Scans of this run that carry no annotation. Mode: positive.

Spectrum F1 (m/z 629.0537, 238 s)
133.087 Th / 999, 89.059 Th / 509, 124.080 Th / 462, 177.114 Th / 344, 221.134 Th / 237, 90.062 Th / 203, 146.091 Th / 170, 166.091 Th / 167, 188.101 Th / 159, 210.109 Th / 156, 626.348 Th / 151, 257.818 Th / 149, 102.067 Th / 143, 155.098 Th / 141, 243.154 Th / 125, 353.217 Th / 125, 287.179 Th / 123, 122.064 Th / 120, 283.189 Th / 117, 199.124 Th / 112, 87.042 Th / 110, 268.148 Th / 107, 625.991 Th / 104, 253.129 Th / 102, 250.029 Th / 97, 331.230 Th / 97, 190.117 Th / 91, 265.168 Th / 91

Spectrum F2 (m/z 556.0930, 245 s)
89.060 Th / 999, 133.084 Th / 899, 177.112 Th / 843, 87.047 Th / 548, 210.117 Th / 427, 124.079 Th / 416, 229.146 Th / 343, 146.095 Th / 333, 273.173 Th / 288, 190.122 Th / 278, 102.068 Th / 264, 358.699 Th / 253, 80.055 Th / 246, 166.091 Th / 246, 144.079 Th / 236, 155.102 Th / 236, 199.132 Th / 222, 319.042 Th / 201, 243.155 Th / 166, 164.099 Th / 156, 397.241 Th / 153, 265.165 Th / 146, 309.181 Th / 139, 123.123 Th / 135, 168.104 Th / 135, 219.124 Th / 135, 317.202 Th / 135, 113.059 Th / 128

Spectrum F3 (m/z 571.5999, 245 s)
133.084 Th / 999, 177.115 Th / 873, 89.058 Th / 866, 166.087 Th / 558, 229.145 Th / 478, 124.079 Th / 325, 146.089 Th / 322, 168.107 Th / 319, 102.067 Th / 295, 221.137 Th / 262, 115.075 Th / 202, 144.076 Th / 199, 537.335 Th / 193, 190.123 Th / 163, 569.319 Th / 159, 199.127 Th / 153, 271.128 Th / 149, 134.088 Th / 139, 189.044 Th / 136, 188.109 Th / 129, 230.144 Th / 126, 287.174 Th / 126, 108.998 Th / 123, 481.257 Th / 123, 143.066 Th / 120, 207.126 Th / 120, 149.134 Th / 116, 195.014 Th / 116

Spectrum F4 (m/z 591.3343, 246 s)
591.337 Th / 999, 133.085 Th / 440, 177.112 Th / 404, 89.058 Th / 310, 146.093 Th / 207, 155.099 Th / 177, 87.043 Th / 147, 102.068 Th / 131, 210.117 Th / 128, 168.105 Th / 122, 124.081 Th / 118, 221.136 Th / 113, 144.076 Th / 101, 199.128 Th / 101, 166.091 Th / 94, 580.306 Th / 92, 188.104 Th / 80, 131.068 Th / 64, 178.116 Th / 58, 277.161 Th / 58, 324.188 Th / 58, 190.123 Th / 55, 232.131 Th / 54, 448.318 Th / 53, 107.071 Th / 50, 119.087 Th / 50, 225.158 Th / 50, 243.155 Th / 49

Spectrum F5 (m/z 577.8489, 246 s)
89.059 Th / 999, 133.085 Th / 702, 146.094 Th / 569, 177.112 Th / 414, 87.043 Th / 346, 168.106 Th / 322, 124.082 Th / 309, 102.067 Th / 304, 155.100 Th / 304, 199.124 Th / 287, 221.138 Th / 223, 144.076 Th / 205, 175.095 Th / 201, 80.054 Th / 197, 243.155 Th / 189, 265.169 Th / 129, 244.151 Th / 117, 103.077 Th / 113, 188.100 Th / 113, 166.092 Th / 111, 131.066 Th / 102, 542.638 Th / 97, 397.723 Th / 94, 322.193 Th / 92, 239.122 Th / 90, 325.159 Th / 86, 371.159 Th / 78, 460.280 Th / 78

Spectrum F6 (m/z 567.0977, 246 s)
133.086 Th / 999, 89.059 Th / 996, 177.112 Th / 307, 87.042 Th / 216, 565.322 Th / 216, 124.081 Th / 187, 80.056 Th / 175, 155.097 Th / 172, 115.075 Th / 169, 387.878 Th / 143, 441.724 Th / 137, 146.090 Th / 134, 259.161 Th / 134, 229.142 Th / 131, 91.064 Th / 126, 139.056 Th / 126, 164.103 Th / 126, 219.132 Th / 117, 564.794 Th / 117, 396.710 Th / 114, 180.094 Th / 111, 283.104 Th / 108, 190.120 Th / 102, 487.248 Th / 102, 140.078 Th / 99, 169.112 Th / 99, 419.727 Th / 99, 103.031 Th / 96

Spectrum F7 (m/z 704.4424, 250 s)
229.144 Th / 999, 704.449 Th / 816, 230.146 Th / 281, 133.085 Th / 265, 687.424 Th / 226, 89.061 Th / 215, 265.164 Th / 195, 667.041 Th / 191, 185.117 Th / 176, 343.222 Th / 137, 381.071 Th / 137, 277.096 Th / 129, 564.247 Th / 125, 139.116 Th / 117, 689.279 Th / 117, 701.265 Th / 117, 287.171 Th / 113, 401.195 Th / 113, 405.181 Th / 113, 690.347 Th / 113, 484.089 Th / 109, 251.077 Th / 105, 393.100 Th / 105, 465.207 Th / 105, 699.067 Th / 105, 81.069 Th / 101, 109.102 Th / 101, 136.120 Th / 101

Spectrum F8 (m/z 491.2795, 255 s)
491.285 Th / 999, 133.087 Th / 139, 210.123 Th / 106, 121.102 Th / 88, 173.130 Th / 84, 161.137 Th / 78, 143.080 Th / 76, 198.108 Th / 76, 83.050 Th / 69, 489.254 Th / 67, 115.076 Th / 65, 131.082 Th / 65, 140.980 Th / 65, 369.085 Th / 65, 407.245 Th / 65, 95.087 Th / 63, 124.076 Th / 63, 188.102 Th / 63, 407.305 Th / 63, 411.220 Th / 63, 422.965 Th / 61, 102.065 Th / 59, 272.865 Th / 59, 387.163 Th / 59, 489.311 Th / 59, 144.078 Th / 55, 201.128 Th / 55, 205.042 Th / 55

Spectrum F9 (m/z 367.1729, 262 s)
367.169 Th / 999, 247.130 Th / 156, 307.165 Th / 151, 225.151 Th / 124, 124.119 Th / 101, 365.185 Th / 99, 107.087 Th / 82, 147.114 Th / 74, 262.033 Th / 74, 232.133 Th / 72, 226.150 Th / 69, 307.110 Th / 67, 99.116 Th / 64, 229.923 Th / 57, 264.020 Th / 57, 286.174 Th / 52, 339.243 Th / 52, 365.230 Th / 52, 197.967 Th / 47, 294.042 Th / 45, 309.129 Th / 45, 243.159 Th / 40, 306.068 Th / 40

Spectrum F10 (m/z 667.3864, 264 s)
667.391 Th / 999, 89.060 Th / 133, 133.083 Th / 105, 545.242 Th / 83, 665.364 Th / 71, 367.191 Th / 60, 308.186 Th / 55, 169.101 Th / 54, 99.047 Th / 52, 146.093 Th / 49, 468.670 Th / 49, 384.222 Th / 48, 111.075 Th / 46, 306.169 Th / 46, 475.994 Th / 46, 221.136 Th / 45, 465.105 Th / 43, 211.137 Th / 42, 585.034 Th / 42, 392.171 Th / 41, 254.137 Th / 40, 410.732 Th / 40, 154.087 Th / 39, 269.046 Th / 39, 551.315 Th / 39, 664.431 Th / 39, 117.091 Th / 37, 136.970 Th / 37

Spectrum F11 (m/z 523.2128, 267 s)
523.207 Th / 999, 385.192 Th / 243, 463.201 Th / 200, 133.084 Th / 185, 123.116 Th / 167, 285.138 Th / 161, 165.070 Th / 137, 521.323 Th / 137, 180.107 Th / 134, 289.155 Th / 128, 403.167 Th / 128, 184.074 Th / 125, 160.080 Th / 121, 320.681 Th / 118, 447.055 Th / 118, 282.105 Th / 115, 320.178 Th / 112, 503.183 Th / 112, 91.049 Th / 103, 464.196 Th / 103, 113.059 Th / 100, 119.030 Th / 100, 78.056 Th / 97, 281.172 Th / 97, 301.045 Th / 97, 448.238 Th / 97, 460.091 Th / 97, 440.183 Th / 94

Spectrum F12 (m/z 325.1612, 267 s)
325.162 Th / 999, 320.268 Th / 143, 264.237 Th / 124, 237.928 Th / 109, 265.153 Th / 102, 185.025 Th / 84, 234.907 Th / 84, 161.125 Th / 78, 263.239 Th / 68, 87.045 Th / 65, 108.088 Th / 65, 308.947 Th / 59, 134.016 Th / 56, 105.067 Th / 50

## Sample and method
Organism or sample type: Homo sapiens
Acquired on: maXis impact HD
Preparation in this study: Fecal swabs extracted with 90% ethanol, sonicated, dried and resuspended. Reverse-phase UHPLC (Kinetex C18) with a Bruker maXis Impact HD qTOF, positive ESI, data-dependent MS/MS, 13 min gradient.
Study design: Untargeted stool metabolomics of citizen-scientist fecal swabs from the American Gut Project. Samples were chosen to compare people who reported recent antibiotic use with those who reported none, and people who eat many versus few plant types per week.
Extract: 90% ethanol-water
Material: stool (fecal swab)
Method: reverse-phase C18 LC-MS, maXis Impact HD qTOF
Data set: American Gut Phase 1 - Metabolomics
Accession: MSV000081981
